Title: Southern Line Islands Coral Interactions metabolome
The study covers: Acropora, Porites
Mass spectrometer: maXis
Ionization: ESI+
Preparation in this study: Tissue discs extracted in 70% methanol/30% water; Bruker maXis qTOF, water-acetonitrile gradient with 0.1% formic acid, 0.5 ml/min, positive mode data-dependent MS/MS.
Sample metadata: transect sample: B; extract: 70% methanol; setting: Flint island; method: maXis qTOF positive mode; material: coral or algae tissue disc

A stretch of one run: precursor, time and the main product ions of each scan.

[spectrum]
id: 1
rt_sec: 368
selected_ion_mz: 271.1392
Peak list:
- 101.0035:333
- 101.9478:435
- 119.0855:407
- 123.0074:324
- 127.9634:342
- 137.0903:314
- 140.9222:287
- 146.0934:462
- 156.1753:657
- 156.9872:268
- 158.1890:999
- 159.0262:370
- 163.8077:305
- 168.0971:426
- 172.9336:231
- 183.0655:389
- 184.1146:324
- 198.1284:240
- 198.9305:250
- 200.2436:148
- 203.0812:416
- 210.9212:333
- 221.0913:324
- 234.9537:333
- 252.2916:370
- 255.9912:389
- 263.0093:342
- 265.1342:204

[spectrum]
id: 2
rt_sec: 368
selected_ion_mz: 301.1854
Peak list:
- 117.0701:175
- 123.0803:337
- 128.0603:221
- 129.0238:305
- 142.0775:311
- 152.0295:285
- 152.9463:253
- 155.0828:246
- 156.1760:376
- 158.1915:480
- 189.1172:266
- 193.0182:214
- 195.9047:221
- 202.1689:214
- 211.1043:253
- 215.0837:227
- 215.1742:188
- 218.9215:266
- 223.8849:337
- 224.1411:266
- 230.9258:234
- 234.1934:208
- 254.1856:292
- 255.1099:188
- 268.2995:999
- 282.1203:182
- 282.2775:208
- 290.9028:272

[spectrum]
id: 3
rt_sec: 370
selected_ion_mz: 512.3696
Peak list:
- 57.9129:262
- 91.0559:223
- 104.1065:999
- 105.1170:286
- 132.1057:233
- 133.0994:218
- 147.1175:213
- 159.0788:446
- 159.1139:233
- 163.1485:218
- 187.1434:218
- 215.1653:272
- 225.1104:238
- 243.0393:213
- 243.2120:228
- 244.9980:213
- 246.1614:247
- 249.1757:228
- 255.2941:213
- 261.2244:257
- 279.0981:315
- 282.1068:238
- 299.1652:276
- 340.2103:223
- 402.2883:242
- 433.0541:223
- 510.2752:281
- 510.3464:403

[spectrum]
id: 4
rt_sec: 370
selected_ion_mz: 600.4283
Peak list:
- 104.1093:359
- 135.0796:368
- 135.9182:517
- 157.9386:324
- 161.1110:386
- 163.0748:377
- 182.0086:377
- 201.0046:412
- 201.1570:456
- 263.1964:403
- 287.0490:403
- 289.1434:368
- 325.1783:350
- 329.1888:333
- 335.1653:430
- 337.1153:403
- 365.2052:377
- 385.1224:350
- 409.1394:430
- 438.3969:394
- 441.3439:368
- 448.9655:350
- 468.4750:333
- 477.1216:333
- 486.9218:412
- 531.1707:350
- 582.3965:999
- 583.4003:552

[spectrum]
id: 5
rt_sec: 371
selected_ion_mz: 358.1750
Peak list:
- 124.8687:260
- 153.0596:276
- 156.0400:759
- 164.9842:270
- 165.0941:255
- 168.0430:265
- 182.0464:343
- 183.0376:328
- 189.0461:297
- 191.0284:416
- 200.0409:270
- 203.0671:343
- 212.9292:260
- 213.0076:364
- 219.0482:281
- 225.0807:255
- 228.0596:525
- 268.1331:286
- 277.1378:999
- 289.1404:270
- 293.0230:333
- 293.0488:656
- 311.0702:260
- 317.1670:281
- 332.2185:349
- 335.1519:380
- 349.1581:265
- 355.9427:286

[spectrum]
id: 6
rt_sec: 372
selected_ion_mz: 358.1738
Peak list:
- 53.9278:359
- 132.0870:343
- 133.0683:359
- 137.1369:450
- 140.9860:435
- 145.0992:480
- 156.0372:709
- 157.0396:412
- 180.0886:343
- 182.0329:412
- 191.0490:389
- 194.0926:374
- 201.1627:389
- 206.9397:381
- 219.0532:374
- 228.0543:732
- 237.0573:374
- 245.0728:351
- 255.0685:397
- 268.1404:359
- 269.1321:442
- 277.1381:999
- 289.1606:343
- 292.2281:359
- 294.0534:343
- 311.0630:587
- 335.1524:404
- 355.2018:359

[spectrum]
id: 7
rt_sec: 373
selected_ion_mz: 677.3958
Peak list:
- 97.0289:304
- 132.9897:251
- 145.0536:292
- 163.1105:292
- 169.0325:263
- 173.1247:251
- 191.1810:257
- 239.1549:257
- 243.2135:391
- 246.2271:251
- 261.2226:999
- 262.2223:245
- 263.2353:438
- 265.1375:245
- 358.8322:257
- 383.1761:269
- 392.3193:280
- 400.9085:298
- 463.8643:251
- 467.0031:321
- 513.2968:275
- 536.0167:321
- 549.9390:286
- 598.1920:245
- 655.7878:310
- 664.3886:286
- 673.6549:257
- 675.3608:894

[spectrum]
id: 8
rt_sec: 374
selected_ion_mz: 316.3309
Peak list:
- 99.0484:564
- 106.0865:999
- 108.0880:593
- 118.0797:724
- 119.0875:666
- 135.0514:637
- 139.0050:507
- 149.1300:478
- 158.9328:579
- 162.0897:521
- 171.1084:492
- 204.1398:651
- 205.1278:593
- 210.9899:593
- 218.1822:622
- 222.1157:622
- 222.9024:680
- 246.1829:651
- 247.1829:564
- 247.2142:637
- 254.8801:564
- 255.2393:492
- 260.2013:492
- 261.0882:507
- 265.2078:651
- 269.9088:637
- 272.2879:738
- 287.0313:550

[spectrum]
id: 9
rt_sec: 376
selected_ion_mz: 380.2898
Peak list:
- 117.0719:464
- 131.0009:888
- 140.9005:424
- 141.0044:484
- 142.0771:575
- 151.0686:515
- 157.1114:464
- 173.1320:414
- 183.0030:414
- 191.0264:414
- 219.0187:424
- 224.9038:474
- 226.1083:434
- 237.1117:504
- 240.9210:585
- 245.0909:424
- 254.8738:494
- 271.1237:434
- 293.0470:424
- 311.0781:434
- 318.1420:434
- 322.2283:999
- 323.2424:504
- 324.1339:434
- 326.9565:454
- 332.1738:464
- 345.9715:605
- 348.2148:434

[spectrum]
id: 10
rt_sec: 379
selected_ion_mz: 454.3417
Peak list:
- 104.1093:999
- 105.1103:767
- 106.0782:206
- 123.0757:273
- 129.0666:221
- 156.0433:247
- 167.0689:216
- 171.1172:206
- 184.0687:747
- 207.1313:263
- 208.0892:227
- 214.0834:227
- 219.1304:201
- 226.1087:196
- 248.2673:216
- 254.1504:237
- 279.0894:288
- 305.1711:232
- 307.0305:201
- 317.1418:227
- 333.1982:221
- 359.1561:242
- 387.2891:216
- 393.2379:268
- 394.3003:211
- 395.6967:221
- 399.2520:211
- 451.2285:196

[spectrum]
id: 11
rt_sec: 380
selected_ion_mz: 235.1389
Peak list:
- 91.0517:340
- 100.9654:290
- 102.0542:369
- 103.0519:354
- 109.1004:319
- 114.9690:298
- 115.0537:858
- 116.0638:312
- 117.0699:730
- 119.0487:376
- 119.0834:559
- 121.0605:283
- 121.0983:340
- 124.0115:290
- 125.0621:425
- 126.0433:290
- 130.0816:333
- 131.0870:524
- 133.0608:305
- 138.0286:290
- 140.9599:312
- 142.0774:312
- 143.0874:312
- 150.9589:305
- 159.1164:999
- 161.1387:347
- 162.9147:283
- 189.1663:312

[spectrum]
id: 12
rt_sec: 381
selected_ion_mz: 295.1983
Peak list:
- 91.0559:348
- 95.0510:348
- 99.0071:263
- 109.0942:289
- 109.1088:309
- 110.0684:283
- 120.0846:283
- 128.0556:270
- 128.9852:309
- 131.0906:375
- 132.9965:263
- 133.1182:283
- 137.0590:999
- 138.0621:421
- 140.1435:302
- 148.9725:342
- 149.0284:342
- 158.0737:368
- 158.2064:276
- 160.1354:368
- 170.1021:361
- 172.0056:296
- 193.9899:289
- 199.1072:309
- 202.0330:355
- 211.0916:289
- 241.1070:276
- 263.2093:289

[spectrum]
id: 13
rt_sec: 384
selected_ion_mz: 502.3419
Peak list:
- 104.1065:244
- 119.0878:82
- 145.0967:80
- 146.9824:100
- 161.0959:89
- 179.9710:78
- 210.0722:84
- 211.0975:78
- 213.1498:78
- 218.0917:82
- 229.1116:74
- 236.0562:97
- 249.1463:95
- 251.0885:84
- 265.1276:84
- 288.1696:100
- 300.1747:115
- 333.1131:74
- 361.2755:82
- 379.9529:74
- 383.1603:115
- 399.2284:93
- 420.0243:78
- 439.1682:80
- 443.2532:999
- 444.2535:476
- 444.3176:104
- 458.2785:93

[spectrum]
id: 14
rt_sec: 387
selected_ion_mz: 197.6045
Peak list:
- 114.9711:281
- 128.9828:281
- 129.0959:268
- 136.9200:313
- 138.9614:457
- 140.0867:281
- 142.0270:261
- 147.0760:607
- 148.0700:372
- 150.0309:287
- 150.0748:281
- 156.0822:999
- 156.9561:294
- 157.0692:372
- 158.0760:333
- 158.9506:372
- 158.9706:294
- 159.0731:313
- 165.0837:751
- 168.0773:327
- 173.0851:379
- 174.9789:522
- 175.9801:261
- 177.0219:261
- 177.0845:614
- 179.0348:366
- 186.0882:816
- 195.9656:300

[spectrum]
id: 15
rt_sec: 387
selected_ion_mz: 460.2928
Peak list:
- 58.0295:231
- 120.9682:271
- 126.0901:294
- 146.0004:410
- 159.1187:231
- 167.1357:254
- 170.9993:312
- 174.0780:347
- 179.0748:358
- 205.0483:260
- 242.1524:266
- 286.1998:341
- 305.1117:318
- 307.1590:266
- 323.1211:254
- 323.1676:237
- 335.1226:237
- 335.1552:283
- 347.0129:289
- 353.1798:266
- 359.0276:266
- 373.1282:277
- 391.1496:294
- 398.3494:248
- 399.2477:260
- 417.2330:999
- 418.2433:323
- 444.4303:248

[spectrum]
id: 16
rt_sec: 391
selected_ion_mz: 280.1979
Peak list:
- 103.0579:170
- 104.1059:305
- 106.0638:174
- 109.0983:178
- 114.9776:182
- 118.9206:174
- 120.0911:246
- 121.0258:186
- 123.0073:214
- 136.9310:293
- 138.0823:170
- 149.0230:547
- 149.1352:170
- 150.0871:519
- 153.0569:190
- 162.9477:170
- 174.1342:178
- 176.1254:186
- 180.9584:214
- 183.0815:178
- 190.1447:174
- 190.9662:166
- 195.0908:281
- 196.9170:178
- 224.1276:999
- 225.0654:166
- 232.8531:182
- 248.9420:166

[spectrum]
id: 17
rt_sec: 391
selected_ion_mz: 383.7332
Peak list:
- 117.0699:155
- 123.1209:148
- 135.0517:434
- 136.1248:162
- 143.0836:201
- 145.1038:155
- 158.9933:180
- 167.1461:184
- 181.0967:180
- 183.0034:166
- 198.0721:152
- 201.0082:261
- 211.1089:166
- 231.7701:201
- 259.2973:155
- 259.7302:212
- 271.1314:999
- 272.1295:399
- 273.8014:176
- 273.9331:215
- 292.0849:159
- 296.0607:155
- 301.1187:152
- 313.1216:169
- 317.1033:162
- 343.1213:159
- 346.3239:166
- 363.2185:166

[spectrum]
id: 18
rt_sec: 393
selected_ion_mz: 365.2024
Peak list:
- 95.0490:639
- 105.0679:511
- 113.0585:906
- 117.0666:534
- 121.0614:592
- 133.1099:627
- 142.0868:523
- 153.1282:546
- 157.1017:581
- 163.0060:569
- 187.1160:732
- 187.1568:581
- 199.1042:500
- 220.1317:581
- 231.0404:500
- 263.1154:534
- 271.1321:488
- 271.1992:488
- 273.1792:488
- 299.1615:639
- 301.1062:488
- 305.2057:976
- 331.2138:488
- 348.2042:523
- 349.2726:999
- 363.1260:500
- 363.1545:709
- 363.2764:813

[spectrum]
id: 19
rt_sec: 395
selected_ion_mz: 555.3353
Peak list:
- 98.9854:50
- 105.0741:55
- 181.0030:55
- 190.9965:54
- 194.9501:49
- 221.2331:51
- 227.9891:50
- 233.0916:126
- 239.2285:54
- 257.2471:73
- 273.1004:52
- 279.1093:51
- 289.1537:999
- 290.1564:143
- 292.1564:98
- 293.1230:60
- 301.1614:52
- 302.1364:60
- 302.1675:56
- 303.2098:49
- 305.1235:73
- 307.1317:65
- 307.1623:138
- 349.0851:63
- 375.2113:49
- 435.0526:52
- 461.2613:50
- 553.2338:50

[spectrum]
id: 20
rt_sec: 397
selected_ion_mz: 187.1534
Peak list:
- 91.0530:586
- 93.0667:262
- 98.9595:234
- 102.0462:269
- 103.0499:241
- 105.0693:661
- 115.0562:303
- 116.0640:310
- 117.0714:462
- 128.0583:338
- 128.9807:310
- 129.0705:427
- 130.0746:324
- 131.0184:310
- 131.0876:999
- 140.9858:365
- 142.0133:282
- 145.0985:317
- 146.1029:276
- 147.1102:255
- 153.0519:248
- 153.9742:434
- 155.0801:289
- 157.0992:303
- 159.0901:276
- 159.1213:303
- 165.0121:262
- 167.0894:269

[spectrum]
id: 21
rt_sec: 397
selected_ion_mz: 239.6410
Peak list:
- 110.9752:173
- 118.9201:350
- 119.0877:159
- 122.9300:186
- 125.9830:191
- 128.0668:272
- 130.9957:164
- 134.9407:223
- 136.9304:999
- 140.9244:177
- 154.9398:572
- 155.0752:200
- 158.9281:254
- 161.9608:164
- 172.9502:372
- 176.9571:232
- 177.1279:159
- 183.1138:186
- 188.9829:182
- 191.9880:223
- 192.1452:182
- 192.9556:168
- 195.0251:154
- 200.0237:164
- 210.9657:250
- 222.9980:182
- 228.9694:182
- 238.0386:218

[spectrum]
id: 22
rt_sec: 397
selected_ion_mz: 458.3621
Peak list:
- 120.9644:45
- 145.9980:130
- 154.9414:48
- 158.1062:49
- 163.0747:46
- 172.1397:54
- 190.1255:45
- 200.1239:45
- 212.1164:47
- 230.1420:133
- 234.9046:48
- 286.2010:323
- 339.2860:108
- 342.2651:195
- 343.2676:94
- 346.2191:50
- 372.0489:47
- 389.2578:66
- 401.2399:154
- 417.2002:112
- 418.2135:72
- 419.1759:75
- 419.2530:999
- 435.2138:290
- 436.2113:73
- 447.3262:61
- 453.2248:158
- 453.3024:54

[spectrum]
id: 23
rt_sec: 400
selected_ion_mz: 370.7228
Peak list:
- 131.0845:567
- 133.1044:999
- 155.0033:617
- 167.1460:542
- 170.0923:999
- 173.1324:542
- 179.0695:604
- 189.1607:654
- 195.0362:703
- 197.9881:715
- 201.1568:814
- 202.0781:617
- 237.1091:567
- 241.1903:542
- 259.1303:839
- 269.2787:567
- 271.1337:752
- 280.1943:654
- 289.1534:604
- 294.2864:542
- 296.0406:579
- 305.2788:604
- 307.0863:592
- 309.2420:617
- 324.2384:542
- 330.1353:752
- 350.2770:876
- 352.2605:555

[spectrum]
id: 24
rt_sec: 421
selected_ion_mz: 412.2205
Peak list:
- 91.0503:152
- 117.0723:205
- 119.0836:172
- 128.9853:154
- 129.0676:119
- 130.0659:110
- 131.0858:161
- 141.0688:110
- 169.0999:134
- 181.0917:154
- 205.0231:161
- 222.0276:112
- 231.0106:114
- 245.0852:180
- 247.1072:114
- 251.1486:112
- 258.1613:119
- 287.1004:183
- 305.1040:207
- 306.1114:143
- 312.1508:114
- 363.1116:999
- 363.1926:139
- 364.1138:238
- 365.1312:165
- 367.0978:145
- 384.1470:242
- 385.2439:121

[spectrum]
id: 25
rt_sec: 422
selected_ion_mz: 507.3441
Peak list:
- 91.0540:335
- 97.0660:378
- 104.1052:806
- 115.0545:421
- 121.1010:335
- 131.0914:342
- 139.0805:364
- 173.0958:378
- 183.1139:378
- 184.0758:592
- 203.1038:328
- 233.0294:357
- 234.1245:328
- 235.0573:335
- 239.1209:385
- 257.1546:364
- 258.2741:549
- 259.1328:714
- 263.1964:349
- 270.3160:457
- 271.1254:770
- 272.1534:514
- 273.1472:999
- 327.1293:492
- 407.3459:342
- 445.2674:721
- 446.2805:435
- 505.3334:906

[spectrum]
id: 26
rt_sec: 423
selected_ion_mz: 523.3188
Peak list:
- 251.1362:22
- 263.1200:21
- 270.3157:55
- 271.1307:204
- 271.3187:40
- 272.1344:81
- 273.1458:999
- 274.1483:197
- 291.1542:27
- 341.3022:42

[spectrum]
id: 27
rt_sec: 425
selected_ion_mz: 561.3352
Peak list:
- 115.0586:90
- 116.0556:90
- 141.0684:176
- 155.0824:85
- 171.1147:86
- 207.1226:112
- 219.1183:79
- 231.1128:93
- 259.1454:81
- 270.3174:144
- 271.1290:208
- 273.1462:999
- 274.1472:278
- 279.1482:176
- 283.2232:151
- 285.1468:199
- 286.3117:284
- 293.1668:246
- 297.1422:82
- 297.1800:167
- 301.1395:319
- 302.1429:149
- 309.2017:292
- 310.2014:143
- 311.1596:592
- 312.1625:184
- 328.1599:97
- 365.1263:105

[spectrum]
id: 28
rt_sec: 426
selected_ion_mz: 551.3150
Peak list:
- 236.1523:20
- 245.0775:24
- 270.3146:32
- 273.1458:203
- 279.1564:81
- 293.1679:21
- 297.1773:27
- 298.1839:25
- 301.1407:999
- 302.1454:196
- 303.1494:29
- 492.2867:23

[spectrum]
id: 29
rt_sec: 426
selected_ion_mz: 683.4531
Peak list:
- 115.0694:253
- 133.0833:236
- 147.0813:285
- 184.0707:247
- 211.0310:253
- 216.0713:241
- 234.1245:236
- 270.3069:253
- 280.1779:247
- 317.1780:269
- 329.1635:247
- 333.1437:999
- 334.1568:280
- 364.6958:241
- 386.2325:275
- 392.7427:412
- 394.8936:346
- 395.2971:307
- 397.1433:236
- 400.2486:275
- 401.7256:258
- 406.2624:362
- 419.1783:423
- 429.0089:236
- 436.2784:291
- 539.2561:241
- 610.3495:296
- 680.4232:253

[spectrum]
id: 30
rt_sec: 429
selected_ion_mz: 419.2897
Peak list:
- 136.9268:662
- 142.0866:713
- 154.0727:596
- 161.0284:687
- 161.1283:571
- 165.0859:739
- 168.0734:623
- 176.1093:544
- 177.1223:610
- 179.1118:584
- 183.1204:739
- 186.1342:571
- 192.9264:635
- 209.1380:648
- 217.0666:648
- 219.0357:674
- 223.0719:596
- 227.1120:791
- 233.1140:610
- 286.1992:596
- 294.1691:558
- 305.1044:662
- 321.1274:635
- 325.1234:584
- 327.1418:999
- 356.1969:623
- 397.1542:674
- 417.2751:623

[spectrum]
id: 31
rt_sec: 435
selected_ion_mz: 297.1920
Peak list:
- 109.0672:276
- 109.1109:361
- 115.0588:236
- 118.0714:221
- 118.9196:999
- 119.0835:236
- 121.0593:221
- 121.0978:211
- 136.9316:859
- 140.9245:221
- 144.0987:271
- 147.0499:221
- 153.1308:296
- 153.9916:246
- 154.9411:547
- 158.0412:246
- 161.0626:246
- 166.0646:221
- 167.0330:246
- 172.9532:341
- 178.0325:231
- 191.0351:251
- 217.0466:251
- 219.0274:211
- 227.0436:226
- 229.9649:216
- 236.0837:241
- 275.0610:241

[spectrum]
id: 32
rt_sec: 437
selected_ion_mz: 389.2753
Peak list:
- 106.0762:333
- 107.0880:333
- 116.0644:355
- 129.0734:391
- 131.0504:304
- 133.0975:355
- 136.9344:384
- 142.0822:413
- 153.0569:384
- 154.9427:333
- 157.0768:311
- 161.1312:326
- 163.0290:340
- 165.0812:348
- 167.1052:398
- 178.0005:319
- 179.0856:413
- 223.1111:326
- 233.1570:355
- 233.1935:348
- 236.9131:311
- 251.1357:311
- 253.0728:304
- 260.1956:348
- 261.1039:311
- 276.1237:999
- 311.1666:420
- 370.2086:369

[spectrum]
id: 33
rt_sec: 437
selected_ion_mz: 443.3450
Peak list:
- 107.0521:652
- 121.0627:666
- 129.0825:652
- 143.0900:597
- 165.0857:763
- 183.1192:999
- 192.9794:721
- 194.1186:597
- 212.1194:708
- 218.1622:597
- 235.1519:680
- 239.1793:652
- 241.0916:638
- 249.1745:666
- 271.1338:721
- 271.1600:735
- 273.1593:638
- 280.1745:694
- 287.2108:652
- 293.1643:624
- 302.9673:694
- 309.1127:610
- 314.9805:666
- 317.1708:624
- 319.1411:610
- 335.1375:638
- 341.1712:694
- 359.2732:652

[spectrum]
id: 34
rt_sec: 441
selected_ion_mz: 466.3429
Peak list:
- 105.0844:236
- 117.0894:188
- 135.0403:240
- 145.0968:214
- 155.0137:209
- 163.1112:222
- 179.1470:209
- 226.0940:240
- 240.1223:222
- 254.1380:201
- 256.0325:249
- 264.1337:227
- 291.1370:183
- 294.3178:999
- 310.0934:196
- 315.0760:192
- 318.1784:179
- 319.2397:188
- 325.3436:192
- 337.2379:218
- 345.2362:183
- 350.2263:222
- 352.1003:196
- 353.3488:201
- 357.2466:222
- 364.2703:179
- 464.2458:179
- 464.3039:423

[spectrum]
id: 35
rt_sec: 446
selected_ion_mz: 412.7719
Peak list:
- 104.1039:282
- 117.0680:276
- 119.0880:172
- 136.0763:188
- 158.0089:172
- 180.0941:242
- 183.1384:202
- 218.8275:178
- 225.1196:185
- 247.1652:262
- 256.1697:198
- 265.1766:212
- 275.1733:737
- 275.8145:182
- 276.1702:195
- 278.9503:209
- 284.1812:710
- 285.1709:202
- 288.8022:175
- 291.1325:178
- 292.6839:454
- 293.1997:209
- 299.1618:999
- 300.1639:417
- 301.1346:195
- 304.1885:222
- 314.1056:195
- 347.2528:242

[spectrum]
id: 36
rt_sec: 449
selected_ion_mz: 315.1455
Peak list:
- 91.0560:538
- 104.1073:999
- 110.0589:461
- 114.9734:527
- 117.0873:549
- 118.9198:494
- 127.0038:538
- 127.1517:604
- 133.1022:549
- 150.1019:702
- 154.9440:439
- 162.9458:670
- 164.0702:560
- 167.1051:483
- 175.9513:538
- 184.0730:768
- 185.1124:439
- 187.1190:615
- 192.9599:549
- 201.0526:538
- 228.9773:450
- 230.0495:538
- 240.0884:604
- 245.1384:461
- 249.1119:494
- 254.0460:527
- 273.1171:549
- 299.0896:461

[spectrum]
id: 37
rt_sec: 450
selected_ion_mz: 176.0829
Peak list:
- 91.0541:155
- 103.0541:391
- 105.0008:299
- 107.9767:309
- 110.0151:360
- 115.0546:876
- 116.9754:381
- 117.0680:340
- 118.0671:319
- 126.0480:546
- 128.0648:155
- 128.9873:999
- 131.0004:360
- 134.0915:134
- 134.9895:371
- 136.9715:319
- 138.9469:433
- 145.0321:433
- 146.0963:391
- 147.1635:309
- 154.0387:113
- 159.1015:546

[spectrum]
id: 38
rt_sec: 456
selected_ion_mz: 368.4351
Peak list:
- 58.9688:412
- 105.0681:378
- 111.0781:395
- 112.1041:336
- 116.0580:512
- 121.1022:386
- 128.0625:336
- 133.0976:344
- 135.0589:353
- 135.1028:344
- 136.1110:588
- 137.0903:369
- 138.1246:336
- 149.0988:344
- 150.0995:386
- 166.1545:336
- 167.1205:487
- 168.1100:369
- 176.1125:487
- 194.1148:512
- 228.1006:344
- 233.1238:386
- 254.2827:638
- 256.3005:999
- 257.1165:361
- 265.1212:353
- 320.8788:369
- 350.2430:445

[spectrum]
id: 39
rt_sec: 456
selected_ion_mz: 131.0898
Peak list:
- 91.0541:313
- 102.0463:290
- 105.0735:160
- 113.0565:435
- 115.0541:900
- 116.0592:648
- 126.0486:450
- 127.0510:244
- 128.0645:999
- 129.0680:359

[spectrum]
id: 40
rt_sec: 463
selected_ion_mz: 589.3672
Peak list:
- 119.0857:97
- 167.1848:81
- 185.0772:79
- 217.0027:79
- 223.0071:83
- 223.0933:81
- 236.1541:81
- 239.1271:85
- 260.9828:90
- 267.0269:85
- 286.2148:133
- 286.3110:422
- 287.1624:242
- 287.3083:130
- 288.2001:81
- 289.1499:128
- 291.2317:81
- 299.8956:81
- 300.0782:96
- 311.2545:112
- 316.1721:79
- 325.1763:999
- 326.1836:213
- 388.2567:142
- 431.1705:139
- 434.7458:90
- 497.4004:81
- 528.3215:184

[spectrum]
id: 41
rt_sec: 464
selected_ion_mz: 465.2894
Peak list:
- 105.0701:259
- 111.1368:245
- 163.0749:236
- 167.0922:269
- 190.0818:292
- 205.0299:245
- 221.1415:245
- 245.0978:259
- 250.1559:254
- 265.1471:349
- 266.1470:269
- 279.1528:259
- 322.1740:415
- 325.1743:330
- 330.2044:245
- 343.1782:330
- 343.2200:250
- 346.1974:288
- 357.1804:382
- 361.1896:273
- 371.2281:278
- 385.1811:316
- 415.1965:999
- 415.7279:264
- 416.2061:547
- 417.1928:325
- 447.0320:231
- 463.3047:311

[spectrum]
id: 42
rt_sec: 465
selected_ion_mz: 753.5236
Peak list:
- 111.9207:107
- 165.0861:152
- 205.1281:144
- 219.0713:116
- 270.1415:144
- 324.1810:99
- 325.1768:110
- 325.2067:102
- 329.2354:121
- 347.1858:178
- 356.1335:133
- 369.1903:102
- 378.1444:113
- 380.6861:107
- 388.2439:999
- 389.2451:186
- 451.2689:268
- 452.2671:107
- 453.7504:121
- 456.7368:119
- 473.1818:121
- 519.3062:107
- 584.3307:102
- 593.3282:99
- 641.4017:102
- 667.2994:107
- 689.0364:116
- 751.4195:99

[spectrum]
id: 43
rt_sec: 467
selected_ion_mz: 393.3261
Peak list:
- 105.0676:151
- 122.0364:226
- 122.0575:165
- 123.0800:169
- 131.0866:194
- 140.0678:158
- 150.1332:151
- 154.9907:190
- 158.1060:147
- 159.1036:176
- 161.0014:172
- 174.0946:237
- 175.0097:162
- 178.9868:151
- 183.0301:151
- 189.0127:176
- 208.1463:180
- 231.1582:172
- 252.1393:190
- 262.1777:999
- 262.2120:151
- 263.1834:399
- 266.8344:162
- 276.1906:187
- 287.1664:208
- 293.1843:151
- 303.2232:180
- 391.2514:155

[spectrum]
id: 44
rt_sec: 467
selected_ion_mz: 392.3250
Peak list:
- 90.9798:275
- 97.0639:265
- 105.0719:205
- 111.0506:194
- 130.9955:227
- 133.1012:292
- 136.0735:259
- 149.0242:254
- 156.0928:194
- 157.0217:216
- 164.0978:221
- 171.1164:194
- 174.0946:265
- 177.1251:238
- 179.1412:248
- 187.1512:227
- 202.1288:232
- 262.0380:227
- 262.1775:999
- 263.1814:265
- 271.1235:243
- 276.1906:221
- 285.1844:211
- 297.0924:286
- 307.1731:238
- 309.1367:205
- 329.1087:211
- 365.1589:227

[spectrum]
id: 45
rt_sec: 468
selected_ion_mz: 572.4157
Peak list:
- 117.0913:143
- 118.0906:85
- 141.1346:85
- 150.0566:99
- 157.1000:76
- 165.0272:92
- 166.1259:77
- 175.1340:122
- 182.0781:80
- 186.1242:164
- 195.1444:76
- 204.1509:82
- 221.1174:80
- 247.1675:85
- 252.2436:100
- 270.3156:76
- 271.1309:76
- 273.1462:97
- 314.1504:76
- 325.1768:999
- 326.1805:143
- 331.2171:72
- 361.2143:79
- 362.2249:76
- 430.8073:77
- 518.4761:84
- 569.3511:74
- 570.3635:117

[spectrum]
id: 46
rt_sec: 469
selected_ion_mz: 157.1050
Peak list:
- 73.9123:45
- 102.0441:54
- 103.0518:77
- 109.8709:77
- 115.0498:171
- 115.0611:175
- 117.0720:166
- 126.0432:166
- 128.0612:198
- 129.0729:135
- 141.0689:999
- 142.0749:203
- 143.0873:50

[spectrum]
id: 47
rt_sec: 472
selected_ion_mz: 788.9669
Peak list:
- 305.1432:186
- 316.1538:195
- 325.1738:195
- 326.1500:333
- 326.6501:186
- 335.1568:218
- 335.6640:209
- 344.1527:244
- 363.3091:195
- 401.1623:768
- 431.2205:249
- 466.2496:195
- 477.7580:275
- 478.2386:213
- 479.2446:191
- 484.3009:280
- 484.5311:200
- 484.7415:226
- 486.2540:790
- 486.7509:999
- 487.2567:240
- 488.3056:218
- 489.2729:218
- 490.1110:235
- 492.0738:195
- 515.1685:200
- 553.3246:311
- 683.3218:186

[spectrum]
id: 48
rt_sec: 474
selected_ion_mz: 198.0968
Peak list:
- 97.9680:347
- 106.9942:398
- 115.0573:510
- 116.0598:408
- 120.0364:612
- 128.0622:347
- 128.9857:999
- 129.0630:336
- 131.0074:336
- 131.0798:571
- 133.1019:347
- 144.1366:347
- 145.0557:377
- 146.8084:428
- 147.0690:530
- 147.1124:408
- 148.9989:428
- 152.9483:418
- 155.0081:418
- 155.0775:326
- 157.0716:479
- 157.1015:479
- 161.0753:510
- 167.0095:438
- 167.1227:550
- 183.9872:418
- 185.1472:347
- 188.9826:428

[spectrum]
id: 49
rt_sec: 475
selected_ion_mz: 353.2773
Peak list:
- 99.0785:220
- 107.0866:297
- 109.1009:999
- 112.0894:220
- 113.0968:321
- 117.0636:297
- 122.1041:232
- 137.1025:297
- 143.0828:291
- 149.0139:285
- 149.1354:268
- 151.0397:262
- 161.0961:238
- 163.0749:244
- 194.1342:280
- 200.9245:262
- 203.1068:262
- 205.1228:232
- 211.0195:274
- 261.2017:262
- 267.1701:268
- 286.1563:214
- 293.1851:244
- 295.1992:220
- 317.2136:256
- 327.1735:214
- 330.2552:238
- 331.2071:244

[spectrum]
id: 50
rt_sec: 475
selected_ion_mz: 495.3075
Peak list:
- 112.9931:375
- 123.0869:360
- 128.0422:405
- 151.1180:368
- 164.1059:338
- 183.0666:420
- 185.0813:653
- 191.1040:353
- 194.0621:398
- 205.0957:383
- 213.0831:360
- 223.1321:405
- 225.0753:541
- 229.1027:465
- 261.1470:368
- 273.1830:360
- 294.1264:345
- 298.9865:435
- 311.1529:338
- 322.3477:556
- 323.1539:533
- 337.1266:360
- 344.2053:390
- 370.2396:465
- 383.1707:931
- 433.2461:796
- 493.2761:999
- 493.3172:345

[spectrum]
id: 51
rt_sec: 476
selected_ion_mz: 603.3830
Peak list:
- 157.1219:29
- 190.0874:29
- 232.1069:29
- 233.1633:32
- 235.2467:29
- 258.1548:30
- 261.1180:29
- 264.9690:36
- 275.2395:31
- 293.1885:45
- 299.1616:41
- 301.1771:310
- 302.1798:114
- 303.1841:38
- 308.8366:36
- 321.1677:29
- 322.1315:38
- 325.1777:999
- 325.6501:40
- 326.1797:343
- 327.1869:78
- 329.2093:57
- 389.2610:37
- 401.2035:41
- 404.1990:30
- 437.2121:30
- 476.3788:36
- 563.3889:43
